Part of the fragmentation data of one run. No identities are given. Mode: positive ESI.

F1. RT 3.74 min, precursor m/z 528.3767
       m/z     height
  493.3906        999
  511.3411        781
  528.3803        441
  519.3940        394
  466.2597        332
  245.0448        270
  303.0384        200
  154.0655        143
  221.1538        114
  328.1917         70
  229.1382         58
   89.0654         36

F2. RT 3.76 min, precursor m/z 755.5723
       m/z     height
  397.2893        999
  415.3001        304
  695.5464        280
  755.5814        280
  681.5360        260
  695.3792        171
  365.1372        124
  323.2261        118
  285.1695        117
  365.3128         88
  102.1319         64
  341.2403         58
  457.2949         37
  695.4202         37
  184.0781         33
  173.0405         29
  415.2622         28
  720.6234         28

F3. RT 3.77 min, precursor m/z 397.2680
       m/z     height
  337.2360        999
  149.0238        656
  397.2634        542
  256.9654        412
  285.1684        281
  150.1337        222
  323.2260        217
  341.2432        167
  337.0328        166
  150.0244        148
  216.9479        134
  155.0275        113
   55.0557         67
   71.0834         25

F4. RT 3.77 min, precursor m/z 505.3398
       m/z     height
  278.9949        999
  133.0855        345
   59.0636        345
   89.0588        141

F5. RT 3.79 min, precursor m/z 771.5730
       m/z     height
  413.2664        999
  771.5797         65
  381.2964         47
  711.3819         45
  431.2599         24
  301.1458         20
  709.3824         15

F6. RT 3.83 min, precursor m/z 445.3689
       m/z     height
  445.3645        999
  237.1639        760
  427.3629        192
  209.1191         91
  361.0908         85
  235.1448         68
  207.1130         64
  341.0242         62
  428.1476         61
  403.3533         60
  296.9957         58
  316.1842         53
  119.0858         53
  409.3434         53
  269.2474         49
  167.0691         48
  195.1138         47
  222.1422         44

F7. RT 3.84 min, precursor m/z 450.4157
       m/z     height
  347.3146        999
   59.0632        766
  433.3776        464
  415.3533        401
  450.4099        285
  341.0544        246
  151.0952        136
  281.0544        107
   89.0608         85
  285.2755         68
   60.0663         60
  266.9928         60
  133.0856         57
  285.0095         56
  433.1523         44
  433.1265         39
  209.0521         34
  391.2795         33

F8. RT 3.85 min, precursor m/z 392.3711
       m/z     height
  149.0233        999
  150.0266        496
  167.0335        127
  168.0365         75
  280.1615         70
   71.0866         38
  279.1605         36
   57.0726         26
  113.1326         20
  121.0281         20
  262.1513         14
  114.1353         13
  122.0302         10
  261.1461         10

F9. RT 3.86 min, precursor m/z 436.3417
       m/z     height
  436.3380        999
  149.0222        802
  391.2852        734
  261.1461        440
  167.0390        155
   57.0745        124
  401.3267         44
   88.1163         41
   71.0858         18

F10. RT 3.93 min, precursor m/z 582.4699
       m/z     height
  565.3836        999
   88.1130        939
  406.3738        376
  502.3472        239
  119.0872        204
  149.0169        195
  565.4756        190
  564.2412        190
  461.3314        172
  565.3645        127
  564.3770        127
  500.4953        119
   88.0778        100
  303.2239         93
  522.4135         61

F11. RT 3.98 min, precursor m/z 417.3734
       m/z     height
  417.3713        999
  400.2440        189
  399.3605         69
  381.3292         67
  234.8878         66
  301.2321         60
  400.3242         51
  175.1472         45
  287.9715         44
  148.9061         42
  129.0593         39
  109.1047         36
  148.8931         31
  400.2635         29
  172.9427         23
  149.0215         21
  125.0994         19
  381.3457         17

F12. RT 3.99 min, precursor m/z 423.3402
       m/z     height
  214.9897        999
  423.3343        619
  274.9391        283
  233.0033        260
  214.9510        250
  258.9541        219
  125.0600        190
  165.0902        175
  275.0245        170
  149.0215        139
  347.1759        127
  109.1010        107
  365.3244         65
  301.0374         59
  278.2216         57
  257.0374         55

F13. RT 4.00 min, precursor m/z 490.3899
       m/z     height
  100.1126        999
  490.3947        772
  371.2415        329
  473.1510        229
  393.3210        149
  430.2289        125
   55.0610         93
  237.1667         93
  149.0167         55
  223.1293         45
   83.0864         41

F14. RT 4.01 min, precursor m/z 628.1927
       m/z     height
  355.0702        999
  371.0995        981
  628.1912        498
  223.0633        303
  445.1213        272
  341.0172        218
  281.0524        192
  429.0922        150
  267.0014        142
  297.0821        105
  611.1698        100
  593.1652         80
  285.0108         59
  359.0290         35
  207.0324         33
   73.0478         31
  299.0724         31
  389.1142         27

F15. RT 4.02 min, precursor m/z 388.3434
       m/z     height
  371.3151        999
  129.0532        972
  241.1823        350
  259.1931        333
  147.0653        306
  101.0594        182
  371.2388        170
  111.0446        155
  177.1204        145
  133.0876        141
  347.2809        101
  328.0756         98
  388.3381         40
   57.0698         31
  101.0655         27
   55.0605         20
   71.0871         11

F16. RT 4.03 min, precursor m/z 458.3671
       m/z     height
  458.3671        999
  398.2923        650
  353.3319        512
  286.1655        499
  441.3540        357
  441.3165        286
  416.2905        278
  441.3691        214
  381.2986        177
  352.3240        170
  335.3266        166
   88.1101        138
  159.0694        114
  423.3361         93
  173.0396         90
  157.0984         85
  345.3163         84
  139.1455         80

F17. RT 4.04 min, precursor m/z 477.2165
       m/z     height
  435.1673        999
  229.0026        685
  477.2178        571
  183.0432        284
  165.0310        253
  147.0248        130
  379.1026        104
  117.0121         65
  183.0597         54
  379.1152         52

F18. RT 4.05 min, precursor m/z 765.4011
       m/z     height
  748.3730        999
  542.2056        261
  765.3939        114
  378.1834         57
  486.1368         39
  294.0848         28
  322.1196         23
  496.2455         21
  448.2201         17
  353.1916         15
  135.0240         11

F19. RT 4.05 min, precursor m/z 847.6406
       m/z     height
  457.3658        999
  847.6405        691
  439.3390        446
  456.3659        406
  391.2887        233
  440.3488        231
  413.2628        189
  725.3273        123
  392.2975         90
  333.3156         83
  748.3781         62
  440.3348         48
  392.2802         45
  352.3264         21

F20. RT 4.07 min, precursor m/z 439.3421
       m/z     height
  439.3367        999
  232.9656        411
  214.9547        386
  292.9902        284
  404.3659        250
  173.0476        164
  319.0081        148
  319.1922        148
  256.9684        133
  257.0046        133
  230.9140        126
  398.3015        124
   69.0810         34

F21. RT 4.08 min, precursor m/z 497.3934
       m/z     height
  332.9333        999
  256.9651        693
  391.1812        684
  497.3874        643
   59.0619        465
  317.1116        462
  184.0713        391
  284.1784        146
   59.0694        133
  185.0798        118

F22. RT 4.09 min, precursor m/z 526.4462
       m/z     height
  526.4435        999
   88.1135        490
  509.4160        371
  327.2000        342
  133.0874        107
  136.0598         91
  509.2273         56
  327.2238         45
  221.1347         37
   88.0754         31
   89.0615         26
  424.0786         17
  403.0452         16

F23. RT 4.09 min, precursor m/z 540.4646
       m/z     height
  540.4569        999
  102.1309        775
  281.0563        721
  133.0849        647
  523.3967        513
  522.4082        512
  207.0384        457
  283.0529        377
   89.0620        353
  327.2034        304
   88.1125        263
  223.0708        140
  522.4688        128
  299.0620         97
  253.1131         89

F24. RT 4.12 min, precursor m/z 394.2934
       m/z     height
  151.0283        999
  149.0232        660
  150.0263        578
  394.2949        457
  152.0291        330
  289.9889        148
  377.3264        146
  229.9233        123
  169.0380        120
  281.1623        102
  187.9216         99
  195.1368         93
   72.0888         69
   89.0607         66
  167.0362         64
  303.1841         60
  168.0377         60
  247.9539         55

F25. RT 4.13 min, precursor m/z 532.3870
       m/z     height
  497.3886        999
  532.3821        884
  515.4035        305
  313.2723        254
  313.2816        212
  515.3889        196
  259.1535        189
  329.2163        183
  413.2807        180
  119.0865        136
  129.0576         98
  515.3417         98
  403.2404         87
  370.3206         83
  317.2873         77
  277.2241         72
  241.2143         67
  515.3200         65

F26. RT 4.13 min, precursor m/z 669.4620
       m/z     height
  219.1740        999
  596.3660        315
  652.3664        297
  238.1677        178
  279.0920        176
  237.1612        152
  119.0850         82
  532.2853         78
  416.2198         67
  414.1974         67
  413.1912         37
  415.2098         35
  120.0898         30
  652.4126         25
  277.1125         24
  428.2080         24
  415.1925         24
  609.3679         21

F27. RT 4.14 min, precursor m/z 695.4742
       m/z     height
  580.5317        999
  695.4688        379
  219.1737        336
  597.4368        149
  460.2695        142
  597.4111        122
  219.1896        106
  678.4348         86
   59.0610         51
  217.1155         49
  580.5767         40

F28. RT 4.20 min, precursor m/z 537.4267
       m/z     height
  537.4340        999
  477.3347        299
   59.0619        197
  417.1486        101
  337.2085         80
  282.0529         57
   59.0768         56
  281.0533         45
  474.9549         39
  355.2138         34
  504.1092         34
  312.9417         32
  372.9734         26
  342.0130         25
  147.0628         16
  314.9473         16
  151.0768         11
  419.3482          9

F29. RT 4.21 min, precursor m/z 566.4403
       m/z     height
  369.3513        999
   88.1123        358
  479.3679        152
  393.2823         91
  161.1267         50
  531.4390         45
  149.0213         40
  147.1116         40
  147.1218         24
  149.1367         19
  243.1998         18
  213.1276         17
  175.1497         16
  391.2925         16
  153.0617         15
   85.0317         14
  135.1194         14
  245.2189         12

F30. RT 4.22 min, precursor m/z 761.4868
       m/z     height
  761.4858        999
  219.1743        849
  744.4587        118
  701.3920         82
  179.1069         31
  632.3303         23
  203.1427         23
  688.4067         22
  744.4192         21
  688.3933         14
  184.0720         13
  759.0565         10
  163.1135          9

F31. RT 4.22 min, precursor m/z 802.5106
       m/z     height
  617.5101        999
  698.4553        203
  392.2914        190
  784.5095        129
  758.4266        127
  392.3024         69
  219.1707         68
  682.2192         60
  638.3904         58
  167.0296         45
  281.1586         39
   59.0597         35
  714.4198         31
  689.1059         30
  680.1877         30
  184.0706         26
  394.2924         23
  281.0533         19

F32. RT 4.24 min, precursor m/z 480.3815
       m/z     height
  480.3821        999
   88.1133        645
  223.0687        528
  336.2556        461
  281.0528        384
  463.3822        300
  420.3517        276
   89.1159        273
  322.2497        179
  151.0739        159
   90.0929        142
  297.0889        137
  127.0726        135
  445.3631        126
  153.0481        117
  371.1000        115
  356.0762        113
  355.0793        113

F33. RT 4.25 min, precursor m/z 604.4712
       m/z     height
  569.4352        999
  587.3316         72
  413.2668         63
  587.3539         57
  544.2957         49
  363.2646         49
  157.0995         19
  383.3524         19
  214.2575         18
  234.2034         15
  351.2656         14
  219.1764         13

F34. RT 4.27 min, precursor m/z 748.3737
       m/z     height
  748.3749        999
  542.2063        172
  219.1746         72
  220.1789         66
  378.1854         53
  486.1465         36
  221.1830         35
  294.0895         35
  478.2400         26
  448.2257         17
  353.1869         16
  238.0286         16
  341.0930         16
  731.4792         14
  323.1757         13
  322.1245         12
  284.0670         10
  340.1355          9

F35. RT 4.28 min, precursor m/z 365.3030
       m/z     height
  365.3056        999
  242.9491         31
  199.0167         28
   98.9761         26
   99.0617         13
  181.1722          9

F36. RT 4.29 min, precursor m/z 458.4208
       m/z     height
  398.2906        999
   88.1128        857
  458.4186        326
  441.3141        231
  416.3021        220
  397.2953        152
  315.1803        112
   88.0775        111
  174.0444        100
  300.2527         88
  394.1383         75
  441.3353         53
  398.3154         51
  155.0307         47
  285.1651         43
  173.0503         33
  173.0410         28
  417.3824         26

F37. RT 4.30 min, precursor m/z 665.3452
       m/z     height
  665.3470        999
  237.1626        331
  411.1779        294
  119.0852        261
  133.0655        132
  279.1201         97
  307.1223         85
  441.1865         76
  251.1445         74
  235.1465         69
  429.1967         67
  589.4279         35
  117.0721         35
  656.4997         25
  603.4335         24
  587.1977         23
  209.1350         21
  413.1905         20

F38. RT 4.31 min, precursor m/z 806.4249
       m/z     height
  806.4229        999
  746.4869        258
  416.2126        107
  746.2710         86
  414.2698         64
  745.5174         43
  165.1300         40
  415.2715         32
  184.0788         21

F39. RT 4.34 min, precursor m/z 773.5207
       m/z     height
  773.5092        999
  383.3276        404
  184.0774        234
  713.3346        104
  599.4327         96
  713.4081         78
  660.3903         75
  738.1191         53
  185.0775         40
  383.2129         38
  756.5746         27
  737.3122         26
  662.0270         25

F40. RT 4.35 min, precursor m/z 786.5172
       m/z     height
  786.5212        999
  184.0734        182
  379.2039         50
  726.4098         49
   59.0618         47
  724.3591         10
  534.9810          8

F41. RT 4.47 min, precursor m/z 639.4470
       m/z     height
  219.1748        999
  639.4484        640
  430.0802        113
  622.4332         92
  622.3100         57
  622.4111         55
  622.3776         45
  566.3554         38
  163.1139         36
  203.1461         34
  604.2195         26
  458.9859         26
  343.1809         17
  621.5155         15
  604.1898         15
   59.0685         12

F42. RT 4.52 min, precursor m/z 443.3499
       m/z     height
  357.0134        999
  339.0021        827
  172.9424        626
  130.9331        545
  382.9865        414
  296.9561        387
  296.9756        342
  234.9804        324
  172.9797        313
  236.9228        305
  190.9899        256
  256.9633        212
  174.9206        210
  383.0141        207
  340.9728        195
  257.0045        191
  278.9727        177
  218.9110        117

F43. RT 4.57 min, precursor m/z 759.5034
       m/z     height
  219.1744        999
  184.0735        766
  759.5134        350
  741.5452        340
  655.4031        213
  742.4713        170
  655.3617        160
  177.1263        155
  717.3788        134
  609.2690        123
  281.0534        105
  715.4881        100
  356.0730         94
  185.0790         88
  504.1071         84
  742.4443         74
  282.0458         63
  504.1331         56

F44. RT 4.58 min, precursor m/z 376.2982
       m/z     height
  376.2992        999
  341.3037        512
  256.9614        494
  359.3173        350
  316.1180        219
  316.0122        192
  228.9236         93
  315.9888         55
  277.2170         51
   95.0855         45

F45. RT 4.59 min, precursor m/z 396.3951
       m/z     height
  149.0239        999
   59.0634        660
  379.2128        539
  396.3954        340
  261.1475        233
  338.3490        125
  379.3153         88
  113.1315         72
  101.0655         60
  284.1626         51
   71.0879         48
  249.0787         48
  249.0607         36
   57.0742         34
  101.0577         34
  379.2535         29
   73.0653         19
   57.0891         17

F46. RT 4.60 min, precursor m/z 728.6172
       m/z     height
  391.2829        999
  149.0242        328
  279.1649        131
  167.0330         98
  261.1471         90
  338.2953         81
  113.1325         38
  595.4135         36
  711.5307         20
  668.1769         19
  598.3408         18

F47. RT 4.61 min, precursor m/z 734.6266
       m/z     height
  397.2950        999
  734.6274        500
  415.3075        393
  285.1678        155
  396.2846         71
  391.2775         49
  173.0419         43
  327.0884         39
  285.1174         37
  397.3228         22
  155.0304         17
  184.0740         15
  681.4688         14
  149.0249         13

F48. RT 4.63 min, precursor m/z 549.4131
       m/z     height
  549.4064        999
  489.2582        527
  507.2602        462
  317.1133        315
  489.2737        205
  173.1336        188
  335.1142        175
  222.9979        142
  197.1283        134
  361.2386        104
  427.2920         85
  133.1049         79
  201.1653         77
  267.2112         67
  540.9037         63
  380.8403         53
  147.1144         50
  319.2442         49

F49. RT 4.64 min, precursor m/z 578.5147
       m/z     height
  561.4899        999
  578.5092        601
  522.1068        494
  481.0761        339
  543.4721        196
  534.4406        192
  465.0484        175
  525.4502         77
  491.3958         54
  499.0821         43
  301.0251         43
  465.0315         41
  560.4854         39
  449.3662         39
  480.0687         36
  405.3710         33
  525.4876         31
  279.2220         30

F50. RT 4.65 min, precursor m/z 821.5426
       m/z     height
  821.5439        999
  786.5079        864
  350.1705        490
  568.3340        445
  219.1725        256
  384.1531        137
  804.5462         80
  385.1496         73
  603.3314         64
  636.5381         63
  602.3053         51
  804.4944         46
  761.3038         45
  786.5764         37
  674.3958         34
  475.2492         29
  761.3992         27
  699.4087         26

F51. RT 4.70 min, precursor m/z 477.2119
       m/z     height
  417.1570        999
  335.1779        757
  361.0969        550
  279.1159        444
  223.0533        246
  271.2067        238
  305.0324        235
  215.1418        121
  243.1751        103
  213.1633         72
  159.0811         61
  193.0438         50
  147.1161         39
  343.0869         37
  205.0451         35
  241.0620         27
   57.0730         26
  234.8969         26

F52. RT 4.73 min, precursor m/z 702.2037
       m/z     height
  355.0690        999
  429.0901        921
  445.1203        782
  644.2910        627
  371.1021        601
  341.0162        570
  643.2916        418
  671.9135        289
  281.0511        265
  297.0849        248
  184.0747        193
  266.9962        188
  186.0792        117
  643.3122        113
  644.3146        100
  223.0635         97
   73.0478         89
  667.1605         89

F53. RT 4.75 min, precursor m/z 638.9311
       m/z     height
  621.3075        999
  509.1830        801
  565.2457        580
  453.1215        293
  335.1764        204
  279.1142        181
  223.0513        172
  271.2050        133
  622.3189        110
  397.0595         67
  215.1424         55
  433.1534         38
  619.3130         34
  297.1241         30
  241.0617         30
  510.1839         26
  243.1730         24
  622.9399         23

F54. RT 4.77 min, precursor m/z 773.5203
       m/z     height
  773.5218        999
  219.1733        739
  191.1413        200
  756.5015        118
  622.3082         70
  184.0764         69
  756.4695         35
  639.3512         32
  622.3339         29
  739.2311         21
  621.2844         19
  621.3231         19
  453.1105         16
  771.0400         14
  175.1111         13
  639.3209         13
  153.1089         13
  185.0734         11

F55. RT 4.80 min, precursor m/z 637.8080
       m/z     height
  621.3090        999
  509.1828        353
  565.2478        230
  453.1212         82
  335.1779         70
  279.1134         48
  223.0505         45
  271.2055         38
  215.1417         14
  397.0598         13
  433.1552         12
  622.3173         11

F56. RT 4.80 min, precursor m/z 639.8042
       m/z     height
  622.3101        999
  510.1874        559
  566.2494        443
  509.1840        217
  454.1253        154
  223.0513        102
  453.1212         99
  336.1800         88
  279.1143         82
  565.2466         77
  280.1175         70
  335.1762         70
  272.2089         57
  224.0547         53
  271.2051         44
  621.3094         38
  398.0623         29
  397.0588         25

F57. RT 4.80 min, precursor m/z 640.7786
       m/z     height
  623.3137        999
  511.1901        321
  567.2534        293
  510.1870        183
  455.1268         78
  454.1245         64
  566.2496         64
  622.3102         47
  336.1801         44
  223.0518         42
  280.1171         40
  337.1828         36
  224.0546         35
  279.1140         34
  509.1825         29
  272.2084         26
  281.1204         25
  335.1759         24

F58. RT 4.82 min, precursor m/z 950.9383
       m/z     height
  950.9387        999
  621.3065        397
  638.3350        157
  399.2378        112
  719.2729         75
  737.2797         47
  622.3170         45
  509.1771         43
  643.2914         41
  640.7756         39
  945.4074         36
  330.2640         35
  227.1281         34
  553.3360         33
  565.2336         32
  509.1917         31
  277.2249         27
  381.2270         24

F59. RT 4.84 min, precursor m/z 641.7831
       m/z     height
  624.3178        999
  512.1931        164
  568.2539        146
  511.1908        104
  567.2508         47
  455.1283         33
  456.1300         32
  510.1862         25
  623.3144         24
  337.1835         17
  224.0558         17
  223.0514         17
  280.1177         17
  336.1810         17
  281.1205         14
  454.1261         14
  272.2085         13
  225.0578         13

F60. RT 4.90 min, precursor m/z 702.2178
       m/z     height
  702.2107        999
  355.0686        624
  371.1006        600
  445.1192        542
  429.0876        503
  341.0158        303
  281.0501        186
  667.1702        166
  223.0675        128
  267.0003        122
  297.0849        103
  359.0257         59
  644.3087         56
  315.0907         56
  225.0453         56
  184.0740         44
  285.0102         40
  685.2064         40

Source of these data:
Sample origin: Homo sapiens
Material: plasma
Clinical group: control
Data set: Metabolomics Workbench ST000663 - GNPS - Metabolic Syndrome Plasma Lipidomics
